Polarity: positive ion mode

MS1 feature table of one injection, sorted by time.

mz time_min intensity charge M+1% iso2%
496.820 16.32 2.0e1 - - -
630.584 16.33 8.0e1 - - -
647.607 16.33 6.6e1 - - -
631.578 16.33 6.3e1 - - -
617.573 16.33 6.2e1 - - -
690.666 16.33 5.9e1 - - -
523.491 16.33 4.6e1 - - -
572.505 16.33 4.5e1 - - -
601.529 16.33 4.5e1 - - -
494.470 16.33 3.9e1 - - -
517.433 16.33 1.9e1 - - -
499.496 16.33 1.8e1 - - -
567.554 16.34 6.7e1 - - -
661.621 16.34 4.9e1 - - -
569.567 16.34 4.8e1 - - -
624.619 16.35 8.7e1 - - -
602.555 16.35 7.9e1 - - -
652.649 16.35 7.6e1 - - -
692.687 16.35 5.5e1 - - -
687.651 16.35 3.9e1 - - -
742.713 16.35 3.9e1 - - -
718.688 16.35 3.7e1 - - -
712.670 16.35 3.4e1 - - -
527.534 16.35 3.2e1 - - -
497.487 16.35 2.2e1 - - -
429.311 16.35 1.8e1 - - -
526.519 16.35 7.8e1 - - -
522.496 16.35 7.8e1 - - -
700.646 16.35 5.2e1 - - -
413.264 16.35 4.9e1 - - -
513.505 16.35 3.0e1 - - -
570.477 16.35 3.0e1 - - -
683.605 16.35 2.8e1 - - -
466.438 16.35 2.2e1 - - -
610.614 16.36 8.9e1 - - -
577.533 16.36 5.7e1 - - -
665.654 16.36 3.9e1 - - -
115.083 16.36 2.5e1 - - -
140.993 16.36 2.2e1 - - -
571.586 16.36 2.1e1 - - -
660.631 16.37 7.3e1 - - -
651.650 16.37 5.6e1 - - -
546.490 16.37 5.2e1 - - -
520.479 16.37 4.9e1 - - -
657.602 16.37 4.2e1 - - -
712.654 16.37 3.2e1 - - -
619.580 16.38 6.3e1 - - -
583.591 16.38 5.4e1 - - -
338.333 16.38 3.8e1 - - -
687.638 16.38 3.8e1 - - -
541.551 16.38 3.3e1 - - -
585.506 16.38 2.9e1 - - -
452.288 16.38 2.8e1 - - -
469.908 16.38 2.5e1 - - -
485.346 16.38 2.4e1 - - -
495.472 16.38 2.4e1 - - -
560.506 16.39 7.4e1 - - -
684.626 16.39 4.8e1 - - -
671.623 16.39 3.5e1 - - -
498.896 16.39 3.0e1 - - -
521.470 16.39 2.8e1 - - -
528.551 16.39 2.8e1 - - -
663.450 16.39 2.4e1 - - -
510.497 16.40 7.1e1 - - -
158.965 16.40 6.2e1 - - -
645.603 16.40 4.9e1 - - -
584.598 16.40 4.3e1 - - -
533.476 16.40 3.4e1 - - -
694.686 16.41 4.9e1 - - -
525.504 16.41 4.3e1 - - -
643.577 16.41 4.1e1 - - -
484.475 16.41 3.6e1 - - -
184.982 16.41 3.1e1 - - -
545.465 16.41 2.3e1 - - -
186.150 16.41 2.1e1 - - -
495.450 16.41 1.9e1 - - -
384.339 16.41 1.7e1 - - -
105.954 16.41 1.7e1 - - -
676.653 16.41 8.3e1 - - -
651.638 16.41 5.7e1 - - -
157.082 16.41 5.4e1 - - -
702.665 16.41 5.2e1 - - -
704.687 16.41 5.1e1 - - -
716.684 16.41 4.2e1 - - -
837.577 16.41 3.9e1 - - -
497.481 16.41 3.1e1 - - -
682.614 16.41 3.0e1 - - -
393.296 16.41 2.2e1 - - -
529.535 16.41 2.0e1 - - -
644.597 16.42 7.5e1 - - -
708.695 16.42 4.1e1 - - -
706.701 16.42 3.9e1 - - -
662.650 16.43 7.0e1 - - -
674.641 16.43 6.9e1 - - -
673.627 16.43 4.5e1 - - -
336.318 16.43 4.1e1 - - -
511.487 16.43 3.1e1 - - -
397.292 16.43 2.3e1 - - -
639.531 16.43 1.8e1 - - -
688.649 16.44 7.6e1 - - -
633.597 16.44 6.7e1 - - -
635.614 16.44 6.7e1 - - -
647.617 16.44 5.6e1 - - -
684.643 16.44 4.8e1 - - -
532.477 16.44 4.3e1 - - -
587.511 16.44 4.2e1 - - -
399.299 16.44 3.6e1 - - -
726.671 16.44 3.0e1 - - -
703.656 16.44 2.9e1 - - -
369.276 16.44 1.8e1 - - -
546.489 16.45 6.2e1 1 56 -
661.636 16.45 5.3e1 - - -
793.547 16.45 4.6e1 - - -
597.613 16.45 3.9e1 - - -
566.878 16.45 3.1e1 - - -
480.449 16.45 3.1e1 - - -
470.458 16.45 3.0e1 - - -
715.622 16.45 2.3e1 - - -
385.285 16.45 2.0e1 - - -
650.649 16.46 8.1e1 - - -
603.550 16.46 5.8e1 - - -
589.535 16.46 4.8e1 - - -
793.563 16.46 4.1e1 - - -
523.484 16.46 4.0e1 - - -
773.770 16.46 2.0e1 - - -
616.566 16.46 8.4e1 - - -
512.507 16.46 5.5e1 - - -
690.677 16.46 5.1e1 - - -
498.487 16.46 4.3e1 - - -
683.611 16.46 4.3e1 - - -
528.541 16.46 3.7e1 - - -
533.468 16.46 3.5e1 - - -
563.522 16.47 5.9e1 - - -
569.571 16.47 5.1e1 - - -
496.471 16.47 4.9e1 - - -
527.532 16.47 2.2e1 - - -
621.601 16.48 7.4e1 - - -
642.583 16.48 5.5e1 - - -
645.584 16.48 5.4e1 - - -
637.632 16.48 5.1e1 - - -
555.559 16.48 3.9e1 - - -
472.482 16.48 1.9e1 - - -
664.649 16.49 7.7e1 - - -
574.521 16.49 7.3e1 - - -
658.604 16.49 7.0e1 - - -
718.704 16.49 5.4e1 - - -
482.460 16.49 4.5e1 - - -
696.641 16.49 4.1e1 - - -
129.987 16.49 3.4e1 - - -
487.357 16.49 3.3e1 - - -
495.457 16.49 2.5e1 - - -
610.606 16.50 8.1e1 - - -
593.560 16.50 8.1e1 - - -
624.619 16.50 7.3e1 - - -
619.577 16.50 6.4e1 - - -
558.492 16.50 5.1e1 - - -
722.706 16.50 3.7e1 - - -
533.477 16.50 3.4e1 - - -
103.955 16.50 2.8e1 - - -
610.617 16.51 8.2e1 - - -
674.649 16.51 6.1e1 - - -
686.639 16.51 4.9e1 - - -
136.021 16.51 2.4e1 - - -
756.727 16.51 1.8e1 - - -
658.612 16.52 7.7e1 - - -
397.319 16.52 7.5e1 - - -
549.509 16.52 5.1e1 - - -
661.625 16.52 4.3e1 - - -
572.517 16.52 3.8e1 - - -
547.497 16.52 3.2e1 - - -
559.485 16.52 2.8e1 - - -
748.736 16.52 2.0e1 - - -
633.599 16.53 6.3e1 - - -
614.545 16.53 6.0e1 - - -
615.539 16.53 4.9e1 - - -
603.549 16.53 4.9e1 - - -
143.067 16.53 2.4e1 - - -
524.515 16.54 7.6e1 - - -
553.534 16.54 6.0e1 - - -
670.616 16.54 5.5e1 - - -
584.593 16.54 4.4e1 - - -
583.596 16.54 4.4e1 - - -
708.689 16.54 3.5e1 - - -
640.667 16.54 3.0e1 - - -
667.672 16.54 2.4e1 - - -
250.176 16.54 2.2e1 - - -
158.964 16.55 8.5e1 - - -
605.578 16.55 6.5e1 - - -
702.682 16.55 6.3e1 - - -
522.487 16.55 6.2e1 - - -
631.579 16.55 6.0e1 - - -
560.505 16.55 5.8e1 - - -
652.669 16.55 5.3e1 - - -
661.474 16.55 4.7e1 - - -
511.491 16.55 4.2e1 - - -
704.694 16.55 4.2e1 - - -
494.464 16.55 3.9e1 - - -
627.543 16.55 3.4e1 - - -
669.617 16.55 3.0e1 - - -
519.453 16.55 2.9e1 - - -
